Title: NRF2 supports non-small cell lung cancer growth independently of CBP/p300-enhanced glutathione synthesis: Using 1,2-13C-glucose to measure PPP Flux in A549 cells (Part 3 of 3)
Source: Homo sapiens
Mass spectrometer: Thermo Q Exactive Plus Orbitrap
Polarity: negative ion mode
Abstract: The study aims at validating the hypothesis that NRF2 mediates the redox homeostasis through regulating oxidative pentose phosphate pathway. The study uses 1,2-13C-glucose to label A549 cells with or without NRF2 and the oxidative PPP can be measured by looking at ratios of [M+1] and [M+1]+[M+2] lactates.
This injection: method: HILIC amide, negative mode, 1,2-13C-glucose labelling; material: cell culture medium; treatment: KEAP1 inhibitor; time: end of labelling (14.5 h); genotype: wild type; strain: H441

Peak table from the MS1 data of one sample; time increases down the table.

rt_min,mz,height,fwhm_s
3.91,237.952,1.9e5,17
3.91,217.037,1.6e5,6
3.91,179.047,1.3e5,7
3.91,270.889,1.1e5,15
3.91,355.978,1.5e5,21
3.91,248.956,9.9e4,30
3.91,402.085,9.6e4,3
3.91,297.153,8.1e4,4
3.92,223.539,3.6e5,11
3.92,99.924,2.3e5,21
3.92,249.100,1.8e5,7
3.92,119.946,1.3e5,4
3.92,116.968,1.2e5,7
3.92,155.063,7.5e4,8
3.92,116.933,2.4e5,2
3.92,125.899,1.7e5,3
3.92,295.920,1.0e5,7
3.92,122.023,7.4e4,2
3.93,135.944,4.1e5,6
3.93,199.097,8.2e4,5
3.94,449.089,9.9e4,5
3.94,274.880,1.7e5,16
3.94,135.055,1.2e5,11
3.94,266.046,1.1e5,8
3.94,174.040,7.8e4,3
3.94,185.081,7.6e4,5
3.95,94.979,9.2e5,12
3.95,116.933,3.1e5,3
3.95,311.039,2.0e5,17
3.95,396.558,8.6e4,2
3.95,138.970,4.5e5,2
3.95,213.149,1.3e5,36
3.95,279.000,9.1e4,3
3.96,448.087,4.6e5,8
3.96,141.022,1.8e5,20
3.96,140.961,1.8e5,4
3.96,248.846,1.7e5,7
3.96,217.011,1.7e5,2
3.96,463.012,1.3e5,11
3.96,121.039,1.1e5,2
3.96,137.026,8.9e4,10
3.96,94.979,9.7e5,10
3.96,130.050,1.6e5,9
3.96,197.993,1.4e5,9
3.96,366.548,1.4e5,1
3.96,449.063,1.3e5,3
3.96,209.934,9.7e4,13
3.96,213.982,9.1e4,7
3.96,122.023,8.7e4,1
3.97,127.896,1.1e5,5
3.97,373.083,9.5e4,26
3.97,141.010,1.7e5,2
3.97,712.120,7.4e4,6
3.98,118.926,5.0e5,2
3.98,420.092,3.1e5,12
3.98,147.029,1.2e5,4
3.98,273.890,8.3e4,29
3.98,217.011,2.0e5,3
3.98,333.562,1.5e5,5
3.98,141.070,1.4e5,3
3.98,60.031,1.4e5,3
3.99,62.003,2.0e5,3
3.99,125.899,1.9e5,7
3.99,252.978,8.2e4,6
3.99,175.000,7.8e4,14
4.00,98.971,3.8e5,12
4.00,141.010,1.6e5,11
4.00,116.923,1.2e5,5
4.00,121.039,1.1e5,1
4.00,248.990,8.3e4,4
4.00,327.063,8.9e5,9
4.00,311.567,8.9e4,7
4.00,216.899,8.3e4,8
4.01,187.097,8.2e4,4
4.01,171.957,7.2e4,1
4.02,419.088,1.2e6,11
4.02,96.975,7.8e5,16
4.02,95.951,5.3e5,11
4.02,381.009,2.8e5,12
4.02,125.899,2.4e5,4
4.02,217.011,1.7e5,2
4.02,237.952,1.5e5,5
4.02,391.908,1.3e5,13
4.02,178.983,8.9e4,16
4.02,118.926,5.0e5,3
4.02,365.055,2.5e5,4
4.03,156.997,6.8e5,25
4.03,116.933,3.4e5,4
4.03,249.100,1.7e5,4
4.03,118.932,1.7e5,15
4.03,174.961,1.2e5,20
4.03,217.106,8.8e4,7
4.03,176.948,7.4e4,6
4.04,196.902,3.3e5,23
4.04,141.070,1.7e5,4
4.04,116.923,1.2e5,7
4.04,290.894,1.1e5,4
4.04,351.860,9.7e4,7
4.04,216.991,9.2e4,3
4.04,169.086,7.3e4,7
